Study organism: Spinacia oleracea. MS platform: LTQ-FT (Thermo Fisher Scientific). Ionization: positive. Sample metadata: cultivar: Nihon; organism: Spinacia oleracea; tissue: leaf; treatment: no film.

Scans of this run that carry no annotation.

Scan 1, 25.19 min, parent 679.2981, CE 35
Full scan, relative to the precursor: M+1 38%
[
(204.1283 2)
(299.1460 2)
(315.1219 5)
(337.2318 5)
(357.2524 3)
(371.2116 4)
(373.0831 3)
(401.1666 6)
(464.1473 19)
(490.1794 22)
(508.1603 6)
(514.0801 3)
(522.1337 100)
(526.0433 2)
(587.1569 4)
(603.1570 4)
(611.1558 13)
(619.1901 3)
(629.1287 15)
(642.6310 3)
(643.2396 49)
(647.0964 73)
(661.1497 8)
]

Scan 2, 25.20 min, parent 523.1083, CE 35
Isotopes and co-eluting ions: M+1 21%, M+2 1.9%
[
(347.0509 100)
]

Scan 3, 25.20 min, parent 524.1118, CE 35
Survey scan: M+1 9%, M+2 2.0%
[
(347.0784 100)
(348.0591 81)
]

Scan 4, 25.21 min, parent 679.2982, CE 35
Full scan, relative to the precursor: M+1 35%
[
(204.1437 2)
(315.1569 5)
(337.1964 5)
(357.1159 3)
(371.1885 3)
(372.9999 3)
(401.2094 4)
(464.1943 21)
(490.1495 21)
(494.2938 2)
(507.9995 7)
(522.1249 100)
(523.1526 2)
(526.1649 2)
(587.2195 3)
(603.2725 4)
(611.1349 13)
(619.0804 2)
(629.0721 15)
(643.1382 50)
(647.2399 83)
(660.9421 12)
(662.0734 3)
]

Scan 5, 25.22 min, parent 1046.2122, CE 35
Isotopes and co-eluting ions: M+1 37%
[
(516.2896 24)
(535.1191 66)
(550.0853 33)
(591.1710 43)
(653.4051 50)
(679.3339 43)
(810.0992 100)
(918.1003 35)
(952.3048 64)
(963.4659 26)
(1000.2120 66)
(1009.4875 37)
(1013.3296 94)
(1028.3389 82)
]

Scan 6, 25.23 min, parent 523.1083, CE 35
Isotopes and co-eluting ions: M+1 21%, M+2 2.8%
[
(347.1077 100)
]

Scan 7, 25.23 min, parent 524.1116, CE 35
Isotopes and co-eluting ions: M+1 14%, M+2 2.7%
[
(347.0849 100)
(348.0884 87)
]

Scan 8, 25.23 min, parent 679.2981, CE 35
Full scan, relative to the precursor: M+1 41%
[
(204.1404 3)
(315.2079 5)
(337.1121 5)
(357.0292 4)
(369.2195 3)
(371.3695 2)
(373.0712 2)
(401.1298 5)
(464.1274 24)
(490.1552 22)
(508.0075 8)
(514.1927 2)
(522.0767 100)
(526.0740 3)
(587.2487 3)
(603.2126 4)
(611.1739 13)
(619.0967 3)
(629.1677 18)
(643.1441 56)
(647.0947 80)
(660.4725 3)
(661.1626 8)
(661.9547 2)
]

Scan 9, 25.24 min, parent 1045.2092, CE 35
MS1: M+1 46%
[
(455.3644 39)
(633.3193 39)
(696.2779 100)
(780.2104 34)
(825.5177 28)
(850.4706 35)
(859.7181 39)
(1009.2483 68)
(1013.4731 59)
(1027.4343 87)
]

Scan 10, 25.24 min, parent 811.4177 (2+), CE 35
[
(308.1494 3)
(666.0452 21)
(666.9717 5)
(680.0233 67)
(680.8215 11)
(722.3467 7)
(722.9897 13)
(727.6867 7)
(728.4434 2)
(736.5366 100)
(737.4357 14)
(788.0080 18)
(789.0143 5)
(793.4968 8)
(994.3758 5)
(995.4064 3)
(1065.3573 10)
(1066.3628 6)
(1164.4271 19)
(1165.4352 14)
(1166.4988 4)
(1221.4580 9)
(1222.4678 9)
]

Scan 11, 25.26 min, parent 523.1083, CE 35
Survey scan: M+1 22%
[
(347.0805 100)
]

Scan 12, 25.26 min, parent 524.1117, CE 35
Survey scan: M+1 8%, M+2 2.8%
[
(347.0695 100)
(348.0427 79)
]

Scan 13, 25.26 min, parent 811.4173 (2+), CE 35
[
(308.1652 3)
(456.1323 2)
(666.0557 27)
(666.9874 5)
(671.1622 2)
(680.0060 72)
(680.9495 15)
(713.9959 2)
(722.2771 9)
(723.0458 12)
(727.6553 8)
(728.4199 4)
(736.5576 100)
(737.5286 20)
(788.0547 20)
(789.0063 4)
(792.6190 3)
(793.5013 8)
(994.3606 5)
(995.3547 3)
(1065.3545 9)
(1066.4213 7)
(1164.3912 22)
(1165.4158 18)
(1166.5060 5)
(1221.4724 10)
(1222.5011 8)
(1223.4983 3)
]

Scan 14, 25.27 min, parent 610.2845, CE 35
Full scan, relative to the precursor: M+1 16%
[
(174.0949 3)
(195.1355 17)
(224.1979 3)
(236.2251 9)
(348.2543 2)
(365.2573 13)
(366.2467 5)
(368.2064 11)
(369.2573 2)
(397.2326 96)
(398.2140 22)
(413.1973 2)
(434.1732 2)
(436.0609 11)
(437.2512 3)
(448.1618 100)
(449.2508 24)
(577.2861 25)
(578.2730 8)
(592.2469 2)
]

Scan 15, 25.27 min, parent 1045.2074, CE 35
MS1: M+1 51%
[
(425.2725 100)
(433.2949 42)
(607.5565 36)
(794.9524 73)
(837.0282 39)
(1012.8112 76)
]

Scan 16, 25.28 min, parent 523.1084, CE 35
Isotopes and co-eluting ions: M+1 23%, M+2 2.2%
[
(347.0278 100)
]

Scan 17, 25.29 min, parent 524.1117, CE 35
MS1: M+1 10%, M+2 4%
[
(347.1521 82)
(348.1067 100)
]

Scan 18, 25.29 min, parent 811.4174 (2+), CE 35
[
(308.1770 4)
(533.4611 2)
(665.7348 13)
(666.4115 18)
(671.4280 3)
(680.0538 72)
(681.0447 17)
(714.2150 2)
(722.3138 9)
(723.0353 14)
(727.7166 5)
(728.5350 5)
(736.5676 100)
(737.4466 22)
(788.1138 21)
(789.0631 4)
(793.2064 8)
(793.8262 4)
(994.3527 4)
(995.4038 3)
(1065.3650 9)
(1066.3575 8)
(1164.4348 22)
(1165.4661 19)
(1166.4983 6)
(1221.4648 9)
(1222.4690 8)
(1223.5146 3)
]

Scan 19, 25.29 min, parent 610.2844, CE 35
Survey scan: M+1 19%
[
(174.1784 3)
(192.1309 2)
(195.1201 17)
(224.1445 3)
(236.1671 10)
(336.1162 2)
(337.2187 2)
(365.2328 15)
(366.2861 6)
(368.1240 13)
(397.2037 100)
(398.1848 23)
(434.1733 2)
(436.0769 16)
(437.2549 2)
(448.1595 93)
(449.2177 22)
(577.2354 21)
(578.3212 8)
(591.2664 2)
(592.2868 4)
]

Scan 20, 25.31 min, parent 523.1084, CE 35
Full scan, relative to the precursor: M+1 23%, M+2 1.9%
[
(347.0448 100)
]

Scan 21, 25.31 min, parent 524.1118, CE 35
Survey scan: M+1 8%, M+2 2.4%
[
(347.0801 92)
(348.0845 100)
]

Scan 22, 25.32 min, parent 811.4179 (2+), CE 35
[
(308.1042 5)
(657.5055 3)
(665.7924 17)
(666.5062 20)
(679.7326 47)
(680.4372 69)
(681.3894 4)
(722.6111 24)
(723.4782 8)
(727.3067 6)
(728.0532 7)
(736.2864 74)
(736.9318 100)
(737.9282 3)
(788.1685 27)
(788.9464 7)
(793.1196 14)
(794.0590 5)
(994.3721 6)
(995.4079 5)
(1065.3584 11)
(1066.3870 9)
(1164.4576 28)
(1165.4546 24)
(1166.5068 8)
(1221.4692 16)
(1222.4307 12)
(1223.4719 4)
]

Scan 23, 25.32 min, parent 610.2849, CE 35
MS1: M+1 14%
[
(174.1030 3)
(192.2164 3)
(195.1037 18)
(224.2709 3)
(236.1999 10)
(348.2278 2)
(365.2285 13)
(366.3157 5)
(368.1877 11)
(369.1977 3)
(397.2297 100)
(398.1979 23)
(413.2065 2)
(434.1541 3)
(436.1310 14)
(448.1890 99)
(449.1906 24)
(577.2312 23)
(578.2167 9)
(592.1680 4)
]

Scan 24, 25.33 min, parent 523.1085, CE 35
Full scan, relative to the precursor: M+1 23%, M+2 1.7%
[
(347.0669 100)
]

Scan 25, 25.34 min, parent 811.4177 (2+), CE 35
[
(308.1779 5)
(538.2227 4)
(665.7731 21)
(666.4858 21)
(671.4351 4)
(679.6902 59)
(680.3270 54)
(681.0024 19)
(722.6036 29)
(723.5523 8)
(727.3691 6)
(728.1346 10)
(736.2965 100)
(736.9669 94)
(787.8018 15)
(788.4783 18)
(793.1424 13)
(793.9545 7)
(994.4210 10)
(995.4460 4)
(1065.4044 15)
(1066.4663 9)
(1164.4595 30)
(1165.4541 24)
(1166.4724 8)
(1221.4023 15)
(1222.4966 16)
(1223.6177 4)
]

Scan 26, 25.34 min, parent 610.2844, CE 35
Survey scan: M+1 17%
[
(174.1758 4)
(192.1992 3)
(195.0912 17)
(224.0654 3)
(236.2257 9)
(348.2289 2)
(365.1802 15)
(366.2129 4)
(368.1325 12)
(397.1946 100)
(398.2924 22)
(404.0963 2)
(434.2448 3)
(436.1663 12)
(448.1972 93)
(449.2087 21)
(577.2263 23)
(578.2867 9)
(591.3036 3)
(592.2125 2)
]

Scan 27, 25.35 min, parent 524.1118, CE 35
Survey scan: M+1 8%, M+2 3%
[
(347.0698 89)
(348.0995 100)
]

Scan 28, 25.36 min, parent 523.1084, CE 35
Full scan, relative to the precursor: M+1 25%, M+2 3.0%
[
(347.0570 100)
]

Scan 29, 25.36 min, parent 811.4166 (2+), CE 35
[
(439.1834 2)
(666.1086 19)
(666.8945 5)
(679.7112 29)
(680.4345 48)
(681.3329 4)
(722.6111 15)
(723.4218 5)
(727.9698 4)
(736.5895 100)
(737.4909 19)
(787.7524 5)
(788.5047 9)
(793.5316 9)
(794.4062 3)
(994.4944 4)
(1065.4172 8)
(1066.3909 6)
(1164.4585 18)
(1165.4846 16)
(1166.4590 3)
(1221.4792 8)
(1222.4636 10)
(1223.5190 3)
]

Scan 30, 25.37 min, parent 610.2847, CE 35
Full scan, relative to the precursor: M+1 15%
[
(174.2036 4)
(195.0927 20)
(196.1421 2)
(224.1618 2)
(236.1202 8)
(336.2076 3)
(365.2013 15)
(366.2089 5)
(368.2322 10)
(380.0671 2)
(397.1886 100)
(398.2126 24)
(434.1578 3)
(436.2079 11)
(437.3067 3)
(448.1921 98)
(449.2732 25)
(577.2169 22)
(578.1567 11)
(591.2288 2)
(592.1793 4)
]

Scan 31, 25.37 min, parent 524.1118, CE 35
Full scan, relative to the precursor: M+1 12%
[
(347.0861 100)
(348.0608 100)
]

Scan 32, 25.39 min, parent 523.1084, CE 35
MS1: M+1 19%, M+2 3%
[
(347.0704 100)
]

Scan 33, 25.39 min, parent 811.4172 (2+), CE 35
[
(308.2365 4)
(439.2606 3)
(456.1823 2)
(666.0287 26)
(667.0263 5)
(679.7526 35)
(680.4419 48)
(722.5915 18)
(723.4487 7)
(727.7425 6)
(736.4830 100)
(737.4085 22)
(780.4020 2)
(788.1342 18)
(789.0292 5)
(793.1751 8)
(794.5696 2)
(994.3284 6)
(995.4680 4)
(1065.4014 9)
(1066.4280 5)
(1136.4633 3)
(1164.4592 24)
(1165.4746 17)
(1166.5774 5)
(1221.4969 10)
(1222.5344 9)
(1223.4402 2)
]

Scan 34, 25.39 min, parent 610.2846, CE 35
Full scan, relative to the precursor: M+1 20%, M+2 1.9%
[
(174.1457 4)
(195.1539 17)
(236.1905 9)
(365.2024 12)
(366.2682 5)
(368.1803 13)
(369.2045 2)
(380.2836 2)
(397.2136 91)
(398.2552 23)
(434.1163 2)
(436.1409 10)
(437.2026 3)
(448.1536 100)
(449.1987 24)
(577.1750 22)
(578.2127 7)
(591.3479 3)
(592.3610 3)
]

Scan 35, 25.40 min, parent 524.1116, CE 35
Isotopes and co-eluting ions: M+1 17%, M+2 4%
[
(347.1373 100)
(348.1246 83)
]

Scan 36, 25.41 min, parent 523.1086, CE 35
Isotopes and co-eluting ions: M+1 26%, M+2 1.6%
[
(347.0529 100)
]

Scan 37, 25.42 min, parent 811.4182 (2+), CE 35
[
(308.2786 3)
(456.2761 2)
(538.1415 2)
(666.0773 21)
(667.0479 5)
(680.0638 64)
(680.9791 10)
(713.9083 2)
(722.3137 10)
(722.9951 12)
(727.9196 5)
(736.5834 100)
(737.5206 11)
(787.8071 7)
(788.4296 8)
(789.0993 3)
(793.1273 6)
(793.8396 3)
(994.3311 5)
(995.3870 3)
(1065.4412 10)
(1066.4296 5)
(1164.4966 20)
(1165.4841 12)
(1166.4971 4)
(1221.4744 10)
(1222.4702 8)
(1223.5050 2)
]

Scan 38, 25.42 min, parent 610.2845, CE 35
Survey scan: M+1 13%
[
(174.1799 4)
(195.0476 17)
(224.1294 3)
(236.1651 9)
(336.2722 2)
(365.2544 15)
(366.3207 6)
(368.1814 13)
(369.2904 2)
(397.2151 100)
(398.2335 24)
(413.2471 2)
(434.2352 3)
(435.5110 2)
(436.1708 12)
(437.2119 3)
(448.1283 93)
(449.1613 23)
(577.1857 21)
(578.2850 8)
(591.3472 3)
(592.2875 3)
]

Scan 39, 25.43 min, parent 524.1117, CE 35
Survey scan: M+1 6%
[
(347.1528 88)
(348.1279 100)
]

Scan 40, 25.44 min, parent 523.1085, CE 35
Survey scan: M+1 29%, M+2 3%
[
(347.0894 100)
]

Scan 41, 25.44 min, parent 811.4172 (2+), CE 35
[
(308.2829 3)
(456.1033 2)
(666.1104 24)
(666.9554 4)
(680.0627 72)
(680.9448 10)
(714.4880 2)
(722.6099 17)
(723.6266 3)
(727.6096 6)
(728.4656 4)
(736.5455 100)
(737.4306 20)
(780.1372 2)
(788.0459 15)
(788.7977 7)
(793.1196 9)
(793.9480 4)
(994.4218 5)
(995.5070 4)
(1065.3489 10)
(1066.4434 7)
(1164.4435 19)
(1165.4274 15)
(1166.5312 5)
(1221.4465 11)
(1222.4790 8)
(1223.5989 2)
]

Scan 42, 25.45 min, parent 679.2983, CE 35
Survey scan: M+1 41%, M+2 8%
[
(299.2082 2)
(315.2083 5)
(337.2534 5)
(401.1766 6)
(464.1924 23)
(490.1761 23)
(508.0200 9)
(522.0955 33)
(587.1103 3)
(603.2292 6)
(611.1647 9)
(629.1058 16)
(643.0427 8)
(647.1286 100)
(661.1130 3)
]

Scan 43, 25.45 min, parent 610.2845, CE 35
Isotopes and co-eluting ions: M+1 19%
[
(174.1659 3)
(195.1073 16)
(224.1371 3)
(236.1943 9)
(348.1723 2)
(365.1697 15)
(366.1433 4)
(368.1591 11)
(369.2883 3)
(397.1738 100)
(398.1925 25)
(434.1996 3)
(436.1068 13)
(437.2108 3)
(448.2007 98)
(449.2535 21)
(577.2092 23)
(578.3084 9)
(592.3090 3)
]

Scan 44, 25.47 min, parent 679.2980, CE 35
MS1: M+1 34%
[
(315.1415 5)
(337.1608 6)
(357.1152 2)
(401.1605 7)
(464.1892 26)
(490.1052 23)
(508.0233 10)
(522.0704 32)
(587.0887 3)
(603.1359 5)
(611.1111 7)
(629.0683 17)
(643.1381 7)
(647.1637 100)
(661.1256 3)
]

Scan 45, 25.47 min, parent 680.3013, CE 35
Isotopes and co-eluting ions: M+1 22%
[
(315.1831 5)
(316.2480 3)
(337.1792 5)
(338.2802 2)
(401.2193 5)
(402.2224 3)
(464.2145 20)
(465.2479 18)
(490.1232 14)
(491.1256 18)
(508.0494 7)
(509.0321 7)
(522.1170 26)
(523.1646 33)
(588.2032 4)
(603.2225 4)
(604.1982 4)
(611.1436 5)
(612.2309 8)
(620.3096 2)
(629.2717 10)
(630.1743 15)
(643.0707 4)
(644.1714 8)
(647.2211 54)
(648.1921 100)
(662.2032 3)
]

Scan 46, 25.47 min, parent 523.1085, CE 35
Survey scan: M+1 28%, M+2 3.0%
[
(347.1080 100)
]

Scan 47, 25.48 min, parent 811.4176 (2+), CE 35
[
(308.2122 2)
(665.7648 14)
(666.5113 14)
(680.0430 64)
(680.9008 15)
(722.2822 8)
(723.0427 11)
(727.6849 3)
(728.5983 3)
(736.5789 100)
(737.4448 16)
(788.0892 18)
(793.0908 7)
(793.7894 6)
(794.5190 2)
(994.3601 4)
(995.5009 3)
(1065.3706 7)
(1066.4351 8)
(1164.4698 14)
(1165.4387 14)
(1166.4662 5)
(1221.4941 9)
(1222.4919 7)
(1223.5269 4)
]

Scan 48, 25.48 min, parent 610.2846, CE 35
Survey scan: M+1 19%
[
(192.1945 3)
(195.1506 14)
(196.1395 2)
(224.1832 3)
(236.1339 9)
(336.1212 2)
(337.1632 3)
(365.2277 11)
(366.2098 5)
(368.1744 10)
(369.1710 2)
(397.2321 100)
(398.3317 31)
(404.1599 2)
(413.2522 2)
(436.2399 10)
(437.1829 4)
(448.1727 99)
(449.2904 31)
(577.2719 22)
(578.2924 12)
(591.3484 3)
(592.2692 3)
]

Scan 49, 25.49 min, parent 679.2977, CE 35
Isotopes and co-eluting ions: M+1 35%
[
(299.1706 2)
(315.2296 5)
(337.2106 4)
(401.0868 7)
(464.1122 25)
(490.1759 22)
(508.0222 8)
(522.1345 32)
(587.2574 3)
(603.1466 4)
(611.2056 8)
(619.2713 2)
(629.1115 17)
(643.1039 8)
(647.1085 100)
(661.1829 3)
]

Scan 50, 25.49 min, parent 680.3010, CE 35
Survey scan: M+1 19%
[
(299.0809 3)
(315.2438 5)
(316.2658 3)
(337.2136 5)
(401.1536 8)
(402.2441 4)
(464.2076 25)
(465.3073 16)
(490.1815 24)
(491.2189 17)
(507.9924 11)
(509.0328 6)
(522.1352 35)
(523.1406 23)
(588.2437 3)
(603.1639 6)
(604.2053 4)
(611.1171 7)
(612.2281 9)
(619.1152 3)
(629.1298 16)
(630.1322 16)
(643.0804 7)
(644.1685 7)
(647.1536 94)
(648.1253 100)
(661.1064 3)
(662.2540 3)
]

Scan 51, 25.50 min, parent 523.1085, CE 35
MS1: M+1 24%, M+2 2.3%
[
(347.0438 100)
]
